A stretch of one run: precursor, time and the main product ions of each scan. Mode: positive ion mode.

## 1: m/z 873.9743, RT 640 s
[574.592, 100]
[576.509, 77]
[575.506, 49]
[600.501, 31]
[856.725, 28]
[786.603, 25]
[600.523, 23]
[599.497, 20]
[574.496, 20]
[856.832, 16]
[252.269, 16]
[856.756, 15]
[602.521, 14]
[577.517, 14]
[591.516, 14]
[578.525, 13]
[603.529, 10]
[572.577, 10]
[856.793, 9]
[573.493, 9]
[601.522, 9]
[600.594, 9]
[574.628, 9]
[573.465, 9]
[600.623, 9]
[576.604, 9]
[856.861, 5]
[813.738, 4]
[594.618, 3]
[263.243, 3]
[184.075, 3]
[246.245, 3]
[265.270, 3]
[317.248, 2]
[313.276, 2]
[601.507, 2]

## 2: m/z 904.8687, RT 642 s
[605.541, 100]
[604.536, 83]
[603.528, 60]
[607.556, 35]
[602.521, 33]
[606.552, 29]
[887.793, 15]
[601.517, 10]
[631.557, 8]
[575.501, 5]
[630.551, 4]
[901.913, 3]
[578.518, 3]
[577.513, 3]
[579.522, 2]
[869.780, 2]
[576.506, 2]
[265.252, 2]
[629.548, 1]
[263.237, 1]
[266.254, 1]

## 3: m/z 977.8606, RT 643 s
[977.855, 100]
[678.573, 29]
[604.537, 13]
[677.574, 12]
[603.530, 10]
[676.566, 9]
[680.591, 6]
[267.269, 2]
[675.536, 2]
[895.766, 2]
[942.805, 2]
[942.593, 2]
[268.272, 1]
[960.873, 1]
[339.283, 1]
[116.143, 1]
[89.112, 1]

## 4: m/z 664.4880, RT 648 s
[369.350, 100]
[647.548, 46]
[629.536, 39]
[647.432, 10]
[608.388, 8]
[607.408, 8]
[646.576, 6]
[147.119, 5]
[161.134, 5]
[175.152, 3]
[59.053, 3]
[287.265, 3]
[121.101, 3]
[102.130, 2]
[179.180, 2]
[177.164, 2]
[656.009, 2]
[604.280, 2]
[496.266, 2]
[367.330, 2]
[259.239, 1]
[175.136, 1]

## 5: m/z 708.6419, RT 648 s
[708.651, 100]
[369.353, 99]
[59.064, 41]
[593.515, 11]
[691.488, 10]
[691.747, 8]
[60.083, 4]
[691.707, 4]
[88.110, 4]
[161.133, 4]
[647.700, 2]
[60.063, 2]
[88.120, 1]

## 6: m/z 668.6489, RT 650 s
[370.355, 100]
[371.359, 70]
[369.352, 39]
[161.132, 3]
[147.117, 2]
[135.116, 2]
[244.214, 2]
[162.136, 2]
[148.120, 1]
[175.147, 1]
[149.132, 1]
[243.210, 1]
[259.241, 1]
[234.230, 1]
[260.245, 1]
[288.278, 1]

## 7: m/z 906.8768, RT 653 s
[607.558, 100]
[606.553, 85]
[605.544, 83]
[604.538, 60]
[577.518, 23]
[633.579, 23]
[603.534, 17]
[609.571, 9]
[608.568, 8]
[889.813, 7]
[632.570, 6]
[579.524, 5]
[578.521, 5]
[903.923, 3]
[631.566, 2]
[576.506, 2]
[265.253, 2]
[266.256, 1]

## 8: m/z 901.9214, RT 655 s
[871.769, 100]
[601.516, 38]
[602.617, 21]
[602.517, 17]
[602.644, 13]
[604.538, 10]
[884.884, 8]
[603.539, 8]
[579.529, 8]
[602.547, 7]
[869.008, 5]
[871.726, 5]
[604.520, 4]
[600.495, 4]
[884.921, 3]
[628.531, 3]
[884.823, 2]
[884.851, 2]
[604.576, 2]
[602.489, 2]
[884.802, 1]

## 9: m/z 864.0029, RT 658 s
[590.559, 100]
[564.544, 98]
[563.538, 47]
[589.556, 42]
[846.800, 36]
[578.524, 23]
[577.515, 10]
[604.536, 6]
[603.544, 4]
[307.299, 3]
[588.668, 2]
[618.592, 1]
[265.249, 1]
[592.570, 1]
[850.367, 1]

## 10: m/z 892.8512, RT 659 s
[591.534, 100]
[593.549, 95]
[605.551, 78]
[619.564, 34]
[577.520, 17]
[579.533, 13]
[607.568, 5]
[827.659, 4]
[875.815, 3]
[563.501, 3]
[845.672, 3]
[565.512, 3]
[857.726, 3]
[857.695, 2]
[549.489, 2]
[633.579, 2]
[875.707, 2]

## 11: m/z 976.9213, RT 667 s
[976.918, 100]
[88.113, 11]
[941.921, 1]
[959.887, 1]
[676.624, 1]
[677.628, 1]
[607.535, 1]

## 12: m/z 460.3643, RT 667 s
[299.218, 100]
[271.189, 99]
[355.289, 64]
[460.361, 62]
[327.253, 47]
[299.235, 21]
[327.268, 14]
[127.110, 14]
[155.144, 10]
[299.183, 10]
[383.315, 8]
[155.116, 7]
[443.267, 6]
[425.361, 6]
[355.238, 5]
[69.046, 5]
[88.118, 5]
[127.125, 3]
[57.070, 2]
[57.081, 2]

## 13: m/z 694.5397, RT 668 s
[579.532, 100]
[369.350, 72]
[694.538, 20]
[677.511, 2]
[407.254, 2]
[397.381, 2]
[161.131, 2]
[243.209, 2]
[259.240, 1]
[147.115, 1]
[253.256, 1]
[149.133, 1]
[175.151, 1]

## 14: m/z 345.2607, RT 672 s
[328.085, 100]
[327.254, 95]
[262.978, 47]
[181.010, 35]
[201.145, 33]
[328.201, 32]
[199.024, 25]
[241.029, 18]
[104.990, 6]

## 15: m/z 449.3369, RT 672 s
[59.063, 100]
[449.334, 82]
[368.335, 10]
[367.249, 8]
[88.118, 7]
[102.124, 5]

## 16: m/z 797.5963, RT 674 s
[369.350, 100]
[737.574, 60]
[797.605, 37]
[755.579, 34]
[309.214, 12]
[369.231, 9]
[387.236, 6]
[109.098, 4]
[737.614, 4]
[161.131, 4]
[368.246, 4]
[369.246, 3]
[762.525, 3]
[149.131, 3]
[737.647, 2]
[737.524, 2]
[259.240, 2]
[135.117, 2]
[327.227, 2]
[165.166, 2]
[201.162, 1]
[229.200, 1]
[184.072, 1]
[370.361, 1]

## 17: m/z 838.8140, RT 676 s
[565.549, 100]
[537.535, 18]
[579.543, 15]
[838.808, 14]
[369.350, 14]
[773.542, 12]
[761.499, 12]
[791.543, 12]
[778.612, 10]
[551.494, 10]
[737.576, 10]
[537.510, 10]
[773.518, 8]
[755.597, 8]
[593.579, 7]
[551.505, 7]
[821.794, 7]
[797.602, 5]
[537.524, 5]
[803.830, 5]
[778.583, 5]
[398.386, 4]
[821.781, 3]
[564.512, 2]

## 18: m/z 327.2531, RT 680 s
[327.253, 100]
[266.986, 76]
[224.978, 43]
[233.036, 11]
[57.071, 10]
[127.113, 9]
[168.055, 7]
[109.108, 6]
[98.986, 4]
[153.075, 4]
[67.061, 4]
[152.059, 3]
[81.072, 2]
[267.017, 2]
[225.011, 2]
[266.002, 1]

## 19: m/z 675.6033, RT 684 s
[675.602, 100]
[640.626, 14]
[307.255, 6]
[640.668, 2]
[360.342, 1]
[147.118, 1]

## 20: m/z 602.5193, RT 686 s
[88.113, 100]
[440.382, 17]
[441.379, 12]
[427.308, 12]
[525.220, 11]
[355.284, 9]
[413.358, 8]
[469.335, 8]
[212.117, 7]
[328.246, 6]
[412.361, 5]
[329.260, 2]

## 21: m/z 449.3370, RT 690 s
[449.339, 100]
[59.063, 79]
[328.088, 3]
[302.900, 3]
[367.242, 3]
[102.128, 3]
[381.289, 2]
[328.879, 2]
[369.299, 1]
[362.915, 1]
[313.201, 1]
[88.119, 1]
[228.150, 1]

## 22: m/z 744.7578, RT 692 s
[744.762, 100]
[727.734, 65]
[447.499, 35]
[615.610, 15]
[727.535, 10]
[603.544, 8]
[173.144, 7]
[727.776, 5]
[684.393, 5]
[629.553, 5]
[184.071, 4]
[464.535, 4]
[181.191, 3]
[545.541, 3]
[447.476, 3]
[279.230, 2]
[337.401, 2]
[263.241, 2]
[603.565, 2]
[561.557, 1]
[139.148, 1]
[543.596, 1]
[125.132, 1]

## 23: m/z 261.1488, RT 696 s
[98.977, 100]
[99.980, 29]
[140.002, 28]
[158.998, 25]
[160.000, 22]
[142.035, 20]
[201.067, 15]
[141.003, 15]
[201.023, 12]
[177.038, 12]
[160.040, 11]
[180.973, 10]
[159.035, 9]
[220.058, 9]
[219.049, 9]
[201.091, 9]
[157.024, 8]
[140.978, 8]
[158.010, 8]
[116.985, 6]
[177.006, 5]
[242.974, 5]
[158.048, 5]
[201.045, 4]
[141.964, 4]
[142.065, 4]
[178.012, 4]
[159.969, 4]
[88.111, 4]
[102.130, 3]
[141.039, 3]
[124.025, 3]
[190.135, 3]
[164.958, 3]
[160.024, 3]
[159.911, 3]

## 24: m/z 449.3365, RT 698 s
[59.063, 100]
[367.231, 5]
[344.904, 3]
[103.134, 2]
[102.130, 2]

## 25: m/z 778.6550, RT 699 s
[743.624, 100]
[778.652, 70]
[761.624, 27]
[491.345, 21]
[473.326, 16]
[761.644, 14]
[237.042, 12]
[221.048, 12]
[479.306, 8]
[489.323, 6]
[507.335, 5]
[239.052, 4]
[718.353, 3]
[701.600, 3]
[253.038, 2]
[116.145, 2]
[731.574, 2]
[209.009, 2]
[255.052, 2]
[339.936, 2]
[617.172, 1]
[473.372, 1]
[461.293, 1]
[193.020, 1]

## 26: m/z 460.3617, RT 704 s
[299.221, 100]
[460.363, 87]
[271.189, 53]
[327.251, 50]
[355.284, 40]
[127.112, 10]
[425.367, 9]
[299.184, 9]
[363.318, 7]
[155.145, 6]
[355.250, 6]
[88.112, 5]
[57.071, 3]
[243.163, 3]
[71.087, 2]
[383.310, 2]
[71.048, 2]
[443.261, 2]
[400.058, 1]
[380.335, 1]
[69.047, 1]
[243.119, 1]
[425.324, 1]
[99.080, 1]

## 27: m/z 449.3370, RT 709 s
[449.340, 100]
[59.063, 98]
[367.249, 6]
[59.084, 4]
[102.127, 3]
[149.029, 2]
[389.209, 1]
[88.116, 1]
[310.886, 1]

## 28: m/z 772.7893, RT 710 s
[772.791, 100]
[755.766, 80]
[475.524, 41]
[492.549, 10]
[125.131, 5]
[279.233, 4]
[643.640, 4]
[298.275, 3]
[461.442, 3]
[657.653, 3]
[111.120, 3]
[184.076, 3]
[139.147, 3]
[517.482, 3]
[475.446, 3]
[489.457, 3]
[155.179, 2]
[571.606, 2]
[692.794, 2]
[687.244, 2]
[157.127, 2]
[545.537, 2]
[195.212, 2]
[707.481, 1]
[251.265, 1]
[97.103, 1]
[671.666, 1]
[307.275, 1]
[279.307, 1]
[267.305, 1]
[167.183, 1]
[433.391, 1]
[69.071, 1]
[405.371, 1]
[375.399, 1]
[277.288, 1]

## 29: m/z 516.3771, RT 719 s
[355.284, 100]
[327.252, 59]
[127.111, 7]
[155.142, 4]
[57.072, 3]
[383.316, 1]

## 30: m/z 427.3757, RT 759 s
[344.983, 100]
[262.982, 66]
[185.115, 41]
[427.380, 22]
[323.029, 16]
[104.992, 14]
[357.055, 13]
[367.003, 12]
[366.953, 8]
[139.110, 7]
[263.015, 7]
[410.393, 6]
[355.873, 6]
[88.114, 6]
[102.126, 4]
[306.935, 4]
[203.125, 3]
[121.102, 2]
[345.017, 2]

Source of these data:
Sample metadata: method: positive mode; run type: pooled QC
Study: Metabolomics Workbench ST000699 - GNPS - Human vitreous amino acid & lipid analysis
MassIVE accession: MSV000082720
